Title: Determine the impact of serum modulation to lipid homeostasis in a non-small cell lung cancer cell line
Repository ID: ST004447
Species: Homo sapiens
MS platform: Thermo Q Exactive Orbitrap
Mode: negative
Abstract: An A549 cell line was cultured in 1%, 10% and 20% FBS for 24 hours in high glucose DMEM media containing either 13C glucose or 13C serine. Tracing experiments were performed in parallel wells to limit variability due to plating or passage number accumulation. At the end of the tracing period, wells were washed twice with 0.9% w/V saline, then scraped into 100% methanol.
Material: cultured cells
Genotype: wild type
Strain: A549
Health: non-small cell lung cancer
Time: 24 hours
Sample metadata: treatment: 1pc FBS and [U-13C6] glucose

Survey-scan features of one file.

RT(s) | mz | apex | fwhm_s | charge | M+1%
877 | 687.111 | 1.3e5 | 289 | - | -
878 | 945.145 | 6.5e4 | 277 | - | -
882 | 880.154 | 1.8e5 | 317 | - | -
883 | 969.027 | 1.1e5 | 14 | 1 | 26
883 | 248.960 | 6.3e4 | 400 | - | -
885 | 722.502 | 5.2e4 | 25 | - | -
888 | 409.311 | 1.7e5 | 9 | 1 | 28
888 | 803.203 | 1.2e5 | 24 | 1 | 75
888 | 383.190 | 1.0e5 | 13 | - | -
888 | 444.106 | 5.4e4 | 9 | - | -
889 | 794.172 | 5.6e4 | 34 | - | -
889 | 283.264 | 1.8e5 | 15 | 1 | 19
889 | 810.265 | 4.4e4 | 7 | - | -
890 | 459.327 | 6.3e4 | 144 | - | -
891 | 820.294 | 1.3e5 | 8 | 1 | 36
891 | 495.442 | 1.2e5 | 8 | 1 | 33
894 | 772.519 | 5.4e4 | 11 | 1 | 53
895 | 535.474 | 6.3e4 | 10 | - | -
901 | 1009.158 | 5.5e4 | 229 | - | -
903 | 939.518 | 1.0e5 | 9 | 1 | 43
903 | 923.469 | 9.5e4 | 11 | 1 | 54
904 | 933.498 | 1.7e5 | 10 | 1 | 52
904 | 929.490 | 5.6e4 | 7 | 1 | 46
904 | 479.447 | 7.4e4 | 8 | 1 | 41
904 | 1001.487 | 6.5e4 | 9 | 1 | 57
906 | 1137.183 | 5.1e4 | 121 | - | -
906 | 907.183 | 4.5e4 | 147 | - | -
909 | 791.493 | 8.6e4 | 16 | 1 | 51
909 | 797.513 | 4.8e4 | 14 | - | -
918 | 841.510 | 1.1e5 | 15 | 1 | 58
918 | 509.458 | 6.1e4 | 8 | - | -
918 | 847.530 | 5.6e4 | 8 | 1 | 42
921 | 1049.191 | 1.1e5 | 296 | - | -
924 | 867.526 | 2.5e5 | 10 | 1 | 50
924 | 873.546 | 1.0e5 | 7 | 1 | 54
924 | 499.088 | 5.8e4 | 261 | - | -
929 | 817.509 | 8.2e4 | 20 | - | -
930 | 697.494 | 4.8e4 | 21 | - | -
930 | 818.512 | 4.7e4 | 18 | - | -
932 | 593.517 | 4.4e4 | 22 | - | -
932 | 1174.243 | 4.6e4 | 57 | - | -
933 | 922.166 | 5.7e4 | 252 | - | -
934 | 857.150 | 1.2e5 | 292 | - | -
934 | 1050.193 | 5.6e4 | 228 | - | -
937 | 971.198 | 4.4e4 | 249 | - | -
937 | 801.086 | 5.1e4 | 209 | - | -
938 | 986.180 | 5.9e4 | 274 | - | -
939 | 1121.155 | 6.0e4 | 274 | - | -
940 | 295.050 | 6.0e4 | 185 | - | -
941 | 800.307 | 1.8e5 | 13 | 1 | 37
941 | 541.099 | 8.0e4 | 263 | - | -
943 | 881.131 | 6.8e4 | 281 | - | -
944 | 921.163 | 1.2e5 | 300 | - | -
944 | 993.127 | 7.4e4 | 279 | - | -
944 | 867.194 | 6.2e4 | 12 | 1 | 73
944 | 1035.211 | 4.6e4 | 204 | 1 | 71
945 | 877.223 | 1.6e5 | 14 | 1 | 81
945 | 720.128 | 7.3e4 | 815 | - | -
946 | 729.122 | 7.5e4 | 282 | - | -
946 | 753.104 | 5.5e4 | 217 | - | -
946 | 870.536 | 5.3e4 | 8 | - | -
946 | 873.546 | 1.6e5 | 7 | 1 | 52
947 | 817.117 | 6.2e4 | 267 | - | -
947 | 306.919 | 5.4e4 | 182 | - | -
947 | 1008.182 | 2.1e5 | 321 | - | -
947 | 945.170 | 7.9e4 | 332 | - | -
947 | 858.152 | 5.0e4 | 228 | - | -
948 | 584.301 | 1.5e5 | 6 | 1 | 28
949 | 312.291 | 8.2e4 | 6 | - | -
949 | 843.525 | 5.1e4 | 25 | 1 | 57
951 | 816.140 | 1.6e5 | 303 | - | -
951 | 1073.170 | 5.0e4 | 218 | - | -
952 | 1185.168 | 6.0e4 | 273 | - | -
953 | 768.317 | 1.4e5 | 13 | 1 | 34
954 | 929.113 | 6.5e4 | 293 | - | -
955 | 563.102 | 2.3e5 | 496 | - | -
958 | 761.551 | 6.4e4 | 7 | 1 | 47
958 | 865.100 | 6.2e4 | 283 | - | -
960 | 800.307 | 1.0e5 | 7 | - | -
961 | 628.119 | 1.0e5 | 518 | - | -
961 | 565.098 | 7.1e4 | 348 | - | -
961 | 757.123 | 2.2e5 | 631 | - | -
961 | 312.291 | 1.2e5 | 6 | - | -
962 | 1177.218 | 8.9e4 | 301 | - | -
963 | 768.317 | 1.4e5 | 7 | 1 | 31
963 | 548.319 | 4.3e4 | 5 | - | -
965 | 869.542 | 9.7e4 | 7 | 1 | 49
965 | 1073.199 | 7.6e4 | 343 | - | -
965 | 565.522 | 4.6e4 | 8 | - | -
966 | 564.105 | 4.9e4 | 263 | - | -
966 | 1119.220 | 4.4e4 | 39 | - | -
966 | 1113.205 | 1.1e5 | 308 | - | -
966 | 1057.141 | 7.1e4 | 282 | - | -
967 | 793.508 | 1.5e5 | 8 | 1 | 48
967 | 799.528 | 8.9e4 | 8 | 1 | 52
967 | 1137.214 | 7.2e4 | 308 | - | -
967 | 807.555 | 6.8e4 | 8 | 1 | 59
967 | 805.549 | 5.8e4 | 7 | 1 | 58
967 | 696.146 | 9.8e4 | 813 | - | -
967 | 759.119 | 7.7e4 | 389 | - | -
967 | 803.542 | 5.3e4 | 7 | 1 | 68
969 | 817.141 | 5.8e4 | 308 | - | -
970 | 666.453 | 7.1e4 | 7 | - | -
971 | 1016.215 | 1.0e5 | 731 | 1 | 33
971 | 1114.208 | 5.8e4 | 223 | - | -
971 | 577.521 | 5.7e4 | 11 | - | -
972 | 1009.183 | 7.7e4 | 150 | - | -
973 | 756.147 | 1.6e5 | 672 | - | -
973 | 537.489 | 1.3e5 | 8 | 1 | 37
973 | 854.297 | 2.6e5 | 11 | 1 | 38
973 | 824.541 | 8.8e4 | 10 | - | -
973 | 784.142 | 7.9e4 | 810 | - | -
974 | 729.572 | 1.3e5 | 9 | 1 | 42
974 | 985.177 | 1.2e5 | 286 | - | -
974 | 887.514 | 1.2e5 | 8 | 1 | 48
974 | 831.565 | 9.1e4 | 9 | - | -
974 | 733.586 | 7.5e4 | 9 | - | -
974 | 725.559 | 7.1e4 | 9 | 1 | 51
974 | 677.140 | 4.8e4 | 138 | - | -
975 | 833.571 | 1.2e5 | 10 | 1 | 49
975 | 727.566 | 9.1e4 | 10 | 1 | 51
975 | 818.279 | 8.7e4 | 5 | 1 | 34
975 | 829.558 | 7.7e4 | 8 | 1 | 61
975 | 877.485 | 6.5e4 | 8 | - | -
975 | 893.533 | 6.3e4 | 8 | 1 | 50
975 | 841.599 | 4.5e4 | 7 | - | -
975 | 787.528 | 1.4e5 | 8 | 1 | 42
975 | 837.586 | 1.1e5 | 10 | 1 | 50
975 | 659.517 | 9.5e4 | 9 | 1 | 40
976 | 820.294 | 1.2e5 | 6 | 1 | 32
976 | 709.510 | 6.7e4 | 9 | - | -
976 | 832.568 | 5.2e4 | 10 | - | -
978 | 312.291 | 7.9e4 | 7 | - | -
978 | 798.523 | 6.6e4 | 6 | - | -
979 | 590.121 | 1.4e5 | 838 | - | -
979 | 631.092 | 6.8e4 | 153 | - | -
979 | 728.522 | 6.8e4 | 12 | - | -
979 | 746.583 | 6.5e4 | 8 | - | -
979 | 863.165 | 5.1e4 | 170 | - | -
980 | 824.174 | 1.2e5 | 771 | - | -
980 | 1040.197 | 7.2e4 | 151 | - | -
980 | 722.502 | 2.4e5 | 11 | 1 | 45
980 | 735.546 | 2.0e5 | 10 | 1 | 59
980 | 733.539 | 1.8e5 | 10 | 1 | 71
980 | 743.573 | 1.3e5 | 10 | - | -
980 | 725.512 | 1.2e5 | 11 | 1 | 59
980 | 747.586 | 1.1e5 | 10 | - | -
980 | 730.529 | 1.1e5 | 10 | - | -
980 | 976.184 | 6.7e4 | 706 | - | -
980 | 814.323 | 4.6e4 | 4 | - | -
981 | 885.150 | 1.6e5 | 595 | - | -
981 | 745.580 | 1.3e5 | 9 | - | -
981 | 731.532 | 1.2e5 | 11 | - | -
981 | 729.526 | 7.9e4 | 9 | - | -
981 | 1143.202 | 5.4e4 | 85 | - | -
981 | 768.317 | 5.3e4 | 4 | - | -
981 | 694.130 | 5.1e4 | 150 | - | -
981 | 732.536 | 1.4e5 | 10 | - | -
981 | 739.559 | 1.3e5 | 10 | 1 | 48
981 | 952.202 | 1.1e5 | 747 | - | -
981 | 749.593 | 6.4e4 | 13 | - | -
982 | 568.119 | 4.6e4 | 475 | - | -
983 | 1104.211 | 6.9e4 | 150 | - | -
983 | 735.138 | 5.7e4 | 138 | - | -
983 | 874.210 | 4.5e4 | 175 | - | -
984 | 693.126 | 1.9e5 | 641 | - | -
985 | 521.494 | 9.0e4 | 7 | - | -
985 | 1168.223 | 6.2e4 | 248 | - | -
985 | 1015.175 | 5.5e4 | 148 | - | -
985 | 927.178 | 5.0e4 | 152 | - | -
986 | 1151.719 | 1.7e5 | 7 | 1 | 77
986 | 845.538 | 8.1e4 | 32 | 1 | 48
986 | 761.609 | 6.7e4 | 7 | - | -
986 | 813.544 | 1.8e5 | 8 | 1 | 47
986 | 753.583 | 1.3e5 | 10 | 1 | 47
986 | 848.552 | 6.6e4 | 16 | 1 | 56
987 | 757.596 | 2.2e5 | 8 | 1 | 42
987 | 755.589 | 1.8e5 | 8 | 1 | 46
987 | 735.526 | 1.1e5 | 8 | 1 | 39
987 | 751.576 | 8.8e4 | 8 | 1 | 57
987 | 803.515 | 5.2e4 | 7 | - | -
987 | 1055.205 | 4.4e4 | 4 | - | -
987 | 851.562 | 1.2e5 | 15 | 1 | 47
987 | 1013.200 | 1.1e5 | 155 | - | -
987 | 744.579 | 9.0e4 | 15 | - | -
987 | 777.616 | 8.5e4 | 19 | - | -
988 | 765.576 | 2.0e5 | 20 | - | -
988 | 797.154 | 1.6e5 | 420 | - | -
988 | 685.533 | 1.1e5 | 7 | 1 | 38
988 | 691.571 | 9.0e4 | 8 | 1 | 49
988 | 941.215 | 9.0e4 | 8 | 1 | 88
988 | 772.599 | 8.8e4 | 21 | - | -
988 | 749.569 | 5.9e4 | 6 | - | -
988 | 991.192 | 5.4e4 | 76 | - | -
988 | 671.124 | 5.3e4 | 126 | - | -
988 | 747.163 | 4.6e4 | 113 | - | -
988 | 890.589 | 4.4e4 | 7 | - | -
989 | 757.549 | 1.9e5 | 21 | - | -
989 | 773.603 | 1.6e5 | 22 | 1 | 44
989 | 822.600 | 1.6e5 | 8 | 1 | 42
989 | 769.589 | 1.5e5 | 21 | - | -
989 | 968.234 | 6.0e4 | 9 | - | -
989 | 881.533 | 5.8e4 | 8 | - | -
989 | 655.137 | 5.7e4 | 813 | - | -
989 | 886.152 | 5.5e4 | 115 | - | -
990 | 766.579 | 8.9e4 | 22 | - | -
990 | 886.173 | 6.8e4 | 261 | - | -
990 | 764.573 | 1.3e5 | 22 | - | -
990 | 784.312 | 1.2e5 | 11 | 1 | 32
990 | 1118.227 | 5.7e4 | 154 | - | -
991 | 951.161 | 6.2e4 | 267 | - | -
992 | 798.158 | 5.3e4 | 139 | - | -
993 | 758.276 | 9.1e4 | 12 | - | -
993 | 434.309 | 7.0e4 | 5 | - | -
993 | 312.291 | 5.5e4 | 7 | - | -
993 | 1121.222 | 4.4e4 | 115 | - | -
993 | 799.152 | 5.7e4 | 261 | - | -
993 | 738.534 | 5.4e4 | 8 | - | -
994 | 693.109 | 2.2e5 | 642 | - | -
994 | 800.307 | 1.1e5 | 7 | - | -
994 | 551.505 | 6.9e4 | 7 | - | -
994 | 755.304 | 4.4e4 | 3 | - | -
995 | 861.168 | 1.6e5 | 457 | 1 | 34
995 | 692.133 | 1.3e5 | 632 | - | -
995 | 742.552 | 9.1e4 | 20 | 1 | 49
995 | 1014.202 | 8.1e4 | 142 | - | -
995 | 778.495 | 7.9e4 | 5 | - | -
995 | 798.535 | 5.6e4 | 10 | - | -
995 | 795.184 | 4.3e4 | 36 | - | -
996 | 799.619 | 1.3e5 | 27 | - | -
996 | 854.297 | 2.3e5 | 6 | 1 | 37
996 | 738.306 | 1.6e5 | 11 | 1 | 34
996 | 794.602 | 6.7e4 | 26 | - | -
997 | 607.110 | 4.9e4 | 145 | - | -
998 | 758.553 | 2.0e5 | 20 | - | -
998 | 797.612 | 1.2e5 | 28 | - | -
998 | 768.586 | 7.8e4 | 22 | - | -
998 | 1079.189 | 5.5e4 | 151 | - | -
998 | 1050.194 | 4.7e4 | 24 | - | -
998 | 663.160 | 4.4e4 | 4 | - | -
998 | 771.596 | 1.7e5 | 22 | - | -
998 | 775.609 | 1.3e5 | 21 | 1 | 36
998 | 822.139 | 6.2e4 | 140 | - | -
998 | 822.158 | 5.8e4 | 431 | - | -
998 | 635.565 | 4.6e4 | 13 | - | -
999 | 1117.223 | 1.1e5 | 145 | - | -
999 | 754.539 | 1.1e5 | 21 | - | -
999 | 770.593 | 9.4e4 | 21 | - | -
999 | 762.566 | 1.8e5 | 21 | - | -
999 | 949.164 | 1.6e5 | 138 | - | -
999 | 755.543 | 1.2e5 | 21 | - | -
999 | 1177.251 | 4.5e4 | 10 | - | -
999 | 816.508 | 4.5e4 | 8 | - | -
1000 | 821.154 | 1.7e5 | 663 | - | -
1000 | 756.546 | 1.5e5 | 21 | - | -
1000 | 758.126 | 6.0e4 | 133 | - | -
1001 | 1076.216 | 1.8e5 | 605 | - | -
1001 | 767.583 | 1.5e5 | 22 | - | -
1001 | 1013.177 | 1.2e5 | 153 | - | -
1002 | 925.182 | 1.4e5 | 402 | - | -
1002 | 772.292 | 5.4e4 | 4 | - | -
1003 | 721.555 | 2.6e5 | 8 | 1 | 41
1003 | 954.293 | 1.2e5 | 7 | 1 | 35
1004 | 820.294 | 2.2e5 | 5 | 1 | 36
1004 | 810.265 | 5.5e4 | 5 | - | -
1004 | 790.589 | 1.5e5 | 28 | - | -
1004 | 592.100 | 4.7e4 | 787 | - | -
1005 | 853.646 | 2.4e5 | 6 | 1 | 48
1005 | 889.624 | 1.8e5 | 6 | 1 | 56
1005 | 784.569 | 1.4e5 | 28 | - | -
1005 | 1035.630 | 5.6e4 | 5 | - | -
1005 | 957.612 | 5.5e4 | 5 | - | -
1005 | 842.524 | 4.8e4 | 26 | - | -
1005 | 967.642 | 1.9e5 | 7 | 1 | 61
1005 | 795.605 | 1.0e5 | 20 | - | -
1005 | 898.646 | 1.0e5 | 6 | - | -
1005 | 781.559 | 8.4e4 | 27 | - | -
1005 | 784.312 | 7.4e4 | 6 | - | -
1005 | 916.642 | 4.5e4 | 3 | - | -
1006 | 738.306 | 1.5e5 | 6 | 1 | 36
1006 | 1077.216 | 9.6e4 | 121 | - | -
1006 | 798.616 | 7.9e4 | 19 | - | -
1006 | 800.622 | 7.6e4 | 22 | - | -
1006 | 805.639 | 5.2e4 | 26 | - | -
1006 | 809.179 | 4.5e4 | 8 | - | -
1007 | 791.592 | 2.7e5 | 28 | 1 | 38
1007 | 782.562 | 9.2e4 | 28 | - | -
1007 | 1153.735 | 4.4e4 | 3 | - | -
1007 | 785.572 | 2.4e5 | 25 | 1 | 80
1007 | 734.144 | 5.1e4 | 139 | - | -
1007 | 741.154 | 5.1e4 | 34 | - | -
1007 | 1182.240 | 4.9e4 | 133 | - | -
1008 | 783.565 | 1.4e5 | 28 | - | -
1008 | 801.626 | 1.3e5 | 28 | 1 | 42
1008 | 796.609 | 6.2e4 | 28 | - | -
1008 | 686.481 | 1.1e5 | 8 | 1 | 43
1009 | 713.159 | 4.6e4 | 28 | - | -
1010 | 768.317 | 1.3e5 | 8 | 1 | 34
1010 | 669.126 | 1.5e5 | 383 | - | -
1011 | 747.602 | 7.9e4 | 8 | - | -
1011 | 723.526 | 6.8e4 | 9 | - | -
1011 | 743.589 | 1.0e5 | 8 | 1 | 47
1011 | 821.541 | 8.8e4 | 7 | 1 | 54
1011 | 673.533 | 8.5e4 | 8 | - | -
1011 | 1193.279 | 4.5e4 | 74 | - | -
1011 | 805.168 | 4.4e4 | 17 | - | -
1012 | 854.297 | 2.0e5 | 5 | 1 | 34
1012 | 801.543 | 1.3e5 | 10 | 1 | 40
1012 | 741.582 | 6.9e4 | 9 | 1 | 59
1012 | 750.546 | 6.9e4 | 7 | - | -
1012 | 758.276 | 6.6e4 | 6 | - | -
1012 | 739.575 | 4.6e4 | 7 | - | -
1012 | 811.178 | 4.4e4 | 33 | - | -
1013 | 739.508 | 1.1e5 | 7 | 1 | 51
1013 | 1025.214 | 7.8e4 | 115 | - | -
1013 | 860.537 | 7.5e4 | 5 | - | -
1013 | 748.539 | 5.8e4 | 7 | - | -
1013 | 857.527 | 5.7e4 | 4 | - | -
1013 | 1114.209 | 4.4e4 | 6 | - | -
1013 | 749.542 | 5.5e4 | 5 | - | -
1013 | 1065.253 | 4.9e4 | 72 | - | -
1013 | 747.535 | 4.9e4 | 4 | - | -
1013 | 746.531 | 4.9e4 | 5 | - | -
1013 | 744.525 | 4.8e4 | 4 | - | -
1013 | 686.130 | 4.5e4 | 46 | - | -
1014 | 747.555 | 5.1e4 | 7 | - | -
1015 | 748.559 | 4.4e4 | 5 | - | -
1016 | 736.518 | 1.5e5 | 10 | 1 | 42
1016 | 883.543 | 9.9e4 | 7 | 1 | 56
1016 | 1045.720 | 4.5e4 | 4 | - | -
1016 | 739.529 | 9.3e4 | 8 | 1 | 40
1016 | 749.562 | 5.6e4 | 7 | - | -
1016 | 785.108 | 4.8e4 | 70 | - | -
1017 | 878.585 | 5.0e4 | 11 | - | -
1017 | 922.166 | 4.5e4 | 4 | - | -
1018 | 769.159 | 7.0e4 | 241 | - | -
1019 | 989.196 | 1.3e5 | 263 | - | -
1019 | 758.144 | 5.6e4 | 261 | - | -
1020 | 887.147 | 6.7e4 | 392 | - | -
1020 | 746.511 | 5.9e4 | 8 | - | -
1020 | 772.292 | 5.2e4 | 3 | - | -
1020 | 1129.267 | 4.5e4 | 37 | - | -
1020 | 1141.204 | 9.4e4 | 90 | - | -
1020 | 769.321 | 8.8e4 | 7 | - | -
1020 | 833.581 | 6.0e4 | 11 | - | -
1021 | 827.561 | 2.5e5 | 13 | - | -
1021 | 837.596 | 1.6e5 | 11 | 1 | 61
1021 | 835.588 | 1.1e5 | 11 | 1 | 78
1021 | 760.160 | 1.1e5 | 810 | - | -
1022 | 841.609 | 1.4e5 | 10 | 1 | 36
1022 | 829.569 | 6.3e4 | 9 | - | -
1022 | 712.497 | 5.7e4 | 20 | - | -
1022 | 767.552 | 4.6e4 | 4 | - | -
1022 | 909.195 | 4.5e4 | 34 | - | -
1022 | 768.317 | 2.5e5 | 7 | - | -
1022 | 745.507 | 1.4e5 | 9 | - | -
1022 | 991.193 | 5.1e4 | 20 | - | -
1023 | 695.105 | 8.8e4 | 150 | - | -
1023 | 718.486 | 7.3e4 | 8 | - | -
1023 | 823.133 | 7.2e4 | 457 | - | -
1023 | 834.585 | 6.6e4 | 10 | - | -
1023 | 826.562 | 6.1e4 | 14 | - | -
1023 | 772.568 | 4.9e4 | 16 | - | -
1023 | 758.289 | 4.8e4 | 4 | - | -
1023 | 828.565 | 1.3e5 | 13 | - | -
1023 | 775.578 | 8.7e4 | 18 | - | -
1023 | 754.587 | 6.7e4 | 6 | - | -
1024 | 765.545 | 2.0e5 | 20 | 1 | 48
1024 | 691.590 | 1.9e5 | 6 | 1 | 48
1024 | 805.585 | 1.4e5 | 6 | 1 | 42
1024 | 736.590 | 1.2e5 | 5 | - | -
1024 | 738.306 | 7.8e4 | 5 | - | -
1024 | 773.572 | 6.8e4 | 20 | - | -
1024 | 779.592 | 4.8e4 | 17 | - | -
1024 | 297.047 | 4.3e4 | 47 | - | -
1025 | 1015.235 | 1.0e5 | 7 | 1 | 72
1025 | 784.313 | 7.0e4 | 5 | - | -
1025 | 1042.255 | 7.0e4 | 7 | 1 | 100
1026 | 1017.236 | 1.3e5 | 7 | 1 | 65
1026 | 856.588 | 5.7e4 | 8 | - | -
1026 | 656.114 | 6.8e4 | 813 | - | -
1026 | 1068.682 | 4.7e4 | 4 | - | -
1026 | 553.124 | 4.7e4 | 38 | - | -
1026 | 922.166 | 4.7e4 | 4 | - | -
1027 | 820.294 | 2.1e5 | 6 | 1 | 35
1027 | 757.141 | 1.8e5 | 666 | - | -
1027 | 629.113 | 1.5e5 | 604 | - | -
1027 | 821.541 | 9.4e4 | 7 | 1 | 51
1027 | 708.523 | 9.3e4 | 13 | 1 | 42
1027 | 632.133 | 7.6e4 | 811 | - | -
1027 | 1029.262 | 7.6e4 | 8 | - | -
1027 | 694.112 | 5.6e4 | 392 | - | -
1027 | 570.139 | 4.5e4 | 32 | - | -
1027 | 950.166 | 4.4e4 | 4 | - | -
1028 | 1053.209 | 1.2e5 | 244 | - | -
1028 | 1080.230 | 9.4e4 | 657 | - | -
1028 | 926.185 | 5.3e4 | 123 | - | -
1028 | 641.130 | 4.9e4 | 141 | - | -
1028 | 479.070 | 4.3e4 | 7 | - | -
1028 | 912.170 | 8.0e4 | 679 | - | -
